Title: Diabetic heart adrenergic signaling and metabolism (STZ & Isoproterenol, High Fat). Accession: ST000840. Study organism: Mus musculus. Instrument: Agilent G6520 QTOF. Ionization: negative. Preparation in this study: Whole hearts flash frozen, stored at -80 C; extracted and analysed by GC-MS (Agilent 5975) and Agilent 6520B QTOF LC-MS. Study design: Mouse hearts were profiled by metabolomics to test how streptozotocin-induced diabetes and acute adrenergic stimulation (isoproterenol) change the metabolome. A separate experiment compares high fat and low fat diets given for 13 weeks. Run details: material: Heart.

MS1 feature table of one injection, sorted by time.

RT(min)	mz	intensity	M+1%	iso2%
25.06	381.088	6.5e2	-	-
25.06	838.084	6.5e2	-	-
25.06	340.981	6.3e2	-	-
25.06	404.232	6.1e2	-	-
25.08	848.069	7.4e2	-	-
25.08	428.844	6.1e2	-	-
25.09	116.930	1.0e3	-	-
25.09	134.896	6.9e2	-	-
25.09	455.832	6.0e2	-	-
25.09	458.833	5.9e2	-	-
25.11	294.892	1.2e3	-	-
25.11	247.043	9.2e2	-	-
25.11	230.915	8.9e2	-	-
25.11	197.957	6.8e2	-	-
25.14	196.907	1.4e3	-	-
25.14	311.909	9.4e2	-	-
25.18	233.044	1.1e3	-	-
25.19	235.923	6.3e2	-	-
25.21	176.927	9.3e2	-	-
25.21	283.266	6.7e2	-	-
25.23	283.265	8.4e2	-	-
25.24	433.299	8.6e2	-	-
25.24	152.939	8.1e2	-	-
25.24	247.047	8.0e2	-	-
25.24	358.881	7.9e2	-	-
25.26	311.905	1.1e3	-	-
25.26	255.231	8.3e2	-	-
25.28	828.991	7.4e2	-	-
25.29	1040.036	9.9e2	-	-
25.29	379.915	6.5e2	-	-
25.29	877.948	5.8e2	-	-
25.31	290.904	8.9e2	-	-
25.31	276.934	8.8e2	-	-
25.34	476.837	6.0e2	-	-
25.34	280.903	5.9e2	-	-
25.36	1122.019	1.1e3	-	-
25.36	475.841	6.2e2	-	-
25.38	197.955	6.5e2	-	-
25.39	311.909	1.2e3	-	-
25.39	247.049	8.1e2	-	-
